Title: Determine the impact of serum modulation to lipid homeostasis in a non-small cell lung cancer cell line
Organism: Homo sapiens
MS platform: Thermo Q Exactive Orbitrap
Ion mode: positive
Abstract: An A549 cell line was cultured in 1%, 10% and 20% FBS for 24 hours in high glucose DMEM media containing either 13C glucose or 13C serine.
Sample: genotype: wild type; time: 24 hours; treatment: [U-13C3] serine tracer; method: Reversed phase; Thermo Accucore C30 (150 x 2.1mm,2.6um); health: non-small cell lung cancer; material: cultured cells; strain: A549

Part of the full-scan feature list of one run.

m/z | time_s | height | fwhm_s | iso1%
422.238 | 139 | 2.3e5 | 33 | -
299.185 | 139 | 2.1e5 | 31 | -
497.272 | 139 | 2.1e5 | 25 | -
335.183 | 139 | 1.8e5 | 25 | -
309.110 | 139 | 1.7e5 | 24 | -
293.172 | 139 | 1.7e5 | 22 | -
329.195 | 139 | 1.6e5 | 30 | -
410.238 | 139 | 1.4e5 | 31 | -
405.188 | 139 | 1.4e5 | 19 | -
260.185 | 139 | 1.3e5 | 26 | -
281.078 | 139 | 1.3e5 | 5 | -
384.238 | 139 | 1.1e5 | 26 | -
391.209 | 139 | 1.1e5 | 16 | -
393.131 | 139 | 1.0e5 | 9 | -
417.228 | 139 | 9.9e4 | 4 | -
290.196 | 139 | 3.3e5 | 31 | -
397.220 | 139 | 3.2e5 | 26 | -
372.238 | 139 | 2.7e5 | 36 | -
285.169 | 139 | 2.6e5 | 31 | -
504.280 | 139 | 2.2e5 | 30 | -
385.220 | 139 | 2.2e5 | 27 | -
269.138 | 139 | 2.1e5 | 17 | -
379.209 | 139 | 2.1e5 | 27 | -
615.403 | 139 | 2.0e5 | 30 | -
379.151 | 139 | 1.9e5 | 28 | -
355.211 | 139 | 1.7e5 | 32 | -
431.167 | 139 | 1.3e5 | 28 | -
429.209 | 139 | 1.3e5 | 19 | -
283.190 | 139 | 1.1e5 | 32 | -
303.199 | 139 | 1.1e5 | 6 | -
576.337 | 139 | 1.1e5 | 6 | -
225.148 | 139 | 1.1e5 | 3 | -
344.206 | 140 | 4.2e5 | 31 | -
395.146 | 140 | 3.0e5 | 25 | -
311.184 | 140 | 2.6e5 | 8 | -
359.146 | 140 | 2.3e5 | 27 | -
367.115 | 140 | 1.7e5 | 23 | -
368.176 | 140 | 1.5e5 | 22 | -
237.148 | 140 | 1.3e5 | 40 | -
564.338 | 140 | 1.3e5 | 33 | -
338.217 | 140 | 1.3e5 | 40 | -
459.199 | 140 | 1.2e5 | 33 | -
385.126 | 140 | 1.2e5 | 18 | -
469.183 | 140 | 2.5e5 | 28 | -
411.141 | 140 | 1.9e5 | 26 | -
508.311 | 140 | 1.7e5 | 36 | -
548.306 | 140 | 1.5e5 | 40 | -
441.152 | 140 | 1.2e5 | 8 | -
443.167 | 140 | 1.2e5 | 25 | -
553.298 | 140 | 1.1e5 | 4 | -
557.293 | 140 | 1.1e5 | 11 | -
437.157 | 140 | 1.1e5 | 13 | -
479.260 | 140 | 1.1e5 | 15 | -
389.236 | 140 | 1.1e5 | 10 | -
355.115 | 141 | 5.4e5 | 26 | -
450.269 | 141 | 4.5e5 | 40 | -
425.157 | 141 | 2.2e5 | 27 | -
314.196 | 141 | 2.1e5 | 32 | -
351.120 | 141 | 1.7e5 | 23 | -
483.199 | 141 | 1.5e5 | 32 | -
337.199 | 141 | 1.5e5 | 26 | -
272.185 | 141 | 1.4e5 | 32 | -
349.199 | 141 | 1.4e5 | 22 | -
555.277 | 141 | 1.4e5 | 23 | -
241.107 | 141 | 1.3e5 | 10 | -
361.241 | 141 | 1.1e5 | 27 | -
423.141 | 141 | 1.1e5 | 8 | -
416.264 | 142 | 4.4e5 | 37 | -
413.157 | 142 | 4.2e5 | 28 | -
327.120 | 142 | 3.8e5 | 29 | -
353.136 | 142 | 3.7e5 | 26 | -
371.146 | 142 | 3.5e5 | 28 | -
407.204 | 142 | 3.2e5 | 24 | -
241.143 | 142 | 2.3e5 | 29 | -
267.159 | 142 | 2.2e5 | 35 | -
409.162 | 142 | 2.1e5 | 26 | -
301.164 | 142 | 2.1e5 | 28 | -
458.274 | 142 | 2.1e5 | 36 | -
474.306 | 142 | 2.1e5 | 51 | -
297.110 | 142 | 2.1e5 | 23 | -
534.327 | 142 | 2.1e5 | 49 | -
429.188 | 142 | 2.0e5 | 32 | -
323.125 | 142 | 1.8e5 | 24 | -
343.210 | 142 | 1.8e5 | 32 | -
229.143 | 142 | 1.7e5 | 26 | -
411.235 | 142 | 1.7e5 | 32 | -
455.168 | 142 | 1.7e5 | 32 | -
347.225 | 142 | 1.7e5 | 30 | -
281.175 | 142 | 1.6e5 | 30 | -
413.193 | 142 | 1.5e5 | 31 | -
467.261 | 142 | 1.5e5 | 27 | -
428.264 | 142 | 1.4e5 | 39 | -
485.214 | 142 | 1.4e5 | 28 | -
288.217 | 142 | 1.3e5 | 33 | -
345.191 | 142 | 1.3e5 | 25 | -
352.233 | 142 | 1.2e5 | 30 | -
409.219 | 142 | 3.6e5 | 25 | -
453.188 | 142 | 2.5e5 | 28 | -
423.235 | 142 | 2.2e5 | 27 | -
381.131 | 142 | 2.1e5 | 26 | -
518.296 | 142 | 1.7e5 | 36 | -
393.225 | 142 | 1.3e5 | 18 | -
421.263 | 142 | 1.2e5 | 26 | -
536.306 | 142 | 1.2e5 | 38 | -
486.306 | 142 | 1.1e5 | 35 | -
431.204 | 142 | 1.0e5 | 4 | -
385.162 | 143 | 3.6e5 | 30 | -
316.212 | 143 | 3.2e5 | 35 | -
411.178 | 143 | 2.4e5 | 32 | -
546.327 | 143 | 1.5e5 | 46 | -
473.214 | 143 | 1.5e5 | 29 | -
515.225 | 143 | 1.4e5 | 33 | -
399.237 | 143 | 1.4e5 | 35 | -
527.225 | 143 | 1.3e5 | 29 | -
451.173 | 143 | 1.2e5 | 19 | -
489.209 | 143 | 9.9e4 | 6 | -
363.220 | 143 | 3.9e5 | 31 | -
255.159 | 143 | 2.8e5 | 30 | -
283.153 | 143 | 2.7e5 | 3 | -
414.248 | 143 | 2.2e5 | 34 | -
251.164 | 143 | 1.5e5 | 34 | -
499.230 | 143 | 1.3e5 | 27 | -
508.275 | 143 | 1.2e5 | 35 | -
327.216 | 143 | 1.2e5 | 31 | -
341.195 | 144 | 3.1e5 | 31 | -
304.212 | 144 | 3.0e5 | 34 | -
373.162 | 144 | 2.1e5 | 29 | -
330.227 | 144 | 2.1e5 | 37 | -
472.290 | 144 | 1.9e5 | 42 | -
325.141 | 144 | 1.5e5 | 28 | -
331.190 | 144 | 1.3e5 | 30 | -
271.190 | 144 | 1.3e5 | 27 | -
263.164 | 144 | 1.1e5 | 20 | -
360.238 | 144 | 6.3e5 | 39 | -
476.285 | 144 | 6.1e5 | 44 | 19
397.162 | 144 | 4.8e5 | 30 | -
415.173 | 144 | 4.6e5 | 30 | -
446.274 | 144 | 3.9e5 | 40 | -
490.301 | 144 | 3.3e5 | 45 | -
367.151 | 144 | 3.2e5 | 29 | -
427.173 | 144 | 2.7e5 | 29 | -
425.193 | 144 | 2.1e5 | 31 | -
369.167 | 144 | 1.6e5 | 27 | -
494.295 | 144 | 1.5e5 | 39 | -
294.191 | 144 | 1.4e5 | 31 | -
337.141 | 144 | 1.4e5 | 24 | -
485.272 | 144 | 1.3e5 | 22 | -
387.178 | 144 | 1.2e5 | 18 | -
420.259 | 145 | 6.8e5 | 39 | -
341.136 | 145 | 5.0e5 | 29 | -
401.157 | 145 | 4.2e5 | 29 | -
460.290 | 145 | 3.5e5 | 44 | -
408.259 | 145 | 2.1e5 | 37 | -
423.178 | 145 | 2.0e5 | 30 | -
253.143 | 145 | 2.0e5 | 27 | -
381.225 | 145 | 1.5e5 | 38 | -
467.204 | 145 | 1.3e5 | 25 | -
480.280 | 145 | 1.3e5 | 43 | -
590.353 | 145 | 9.9e4 | 41 | -
402.248 | 146 | 6.0e5 | 41 | -
436.254 | 146 | 5.1e5 | 34 | -
434.275 | 146 | 4.3e5 | 47 | -
441.188 | 146 | 4.1e5 | 31 | -
457.183 | 146 | 3.6e5 | 31 | -
399.178 | 146 | 3.2e5 | 28 | -
471.199 | 146 | 3.0e5 | 32 | -
381.167 | 146 | 2.8e5 | 29 | -
355.151 | 146 | 2.5e5 | 30 | -
502.300 | 146 | 1.7e5 | 38 | -
329.136 | 146 | 1.5e5 | 25 | -
365.136 | 146 | 1.5e5 | 26 | -
328.211 | 146 | 1.5e5 | 33 | -
437.193 | 146 | 1.4e5 | 28 | -
511.230 | 146 | 1.4e5 | 29 | -
529.241 | 146 | 1.3e5 | 19 | -
337.205 | 146 | 1.3e5 | 23 | -
313.201 | 146 | 1.3e5 | 34 | -
419.247 | 146 | 1.2e5 | 25 | -
442.280 | 146 | 1.2e5 | 39 | -
383.242 | 146 | 1.1e5 | 30 | -
307.190 | 146 | 1.1e5 | 26 | -
239.164 | 146 | 1.1e5 | 20 | -
393.167 | 146 | 1.1e5 | 12 | -
342.103 | 146 | 1.0e5 | 4 | -
576.337 | 146 | 1.0e5 | 30 | -
566.318 | 146 | 9.9e4 | 28 | -
606.348 | 146 | 9.8e4 | 35 | -
315.120 | 146 | 2.1e5 | 27 | -
299.148 | 146 | 1.7e5 | 10 | -
457.219 | 146 | 1.2e5 | 26 | -
303.199 | 146 | 1.1e5 | 5 | -
527.282 | 146 | 8.9e4 | 6 | -
378.248 | 147 | 3.8e5 | 44 | -
243.159 | 147 | 1.2e5 | 27 | -
321.210 | 147 | 1.1e5 | 6 | -
219.138 | 147 | 1.0e5 | 19 | -
265.180 | 147 | 9.7e4 | 22 | -
478.301 | 147 | 2.3e5 | 47 | -
383.183 | 147 | 1.4e5 | 27 | -
358.134 | 147 | 1.2e5 | 21 | -
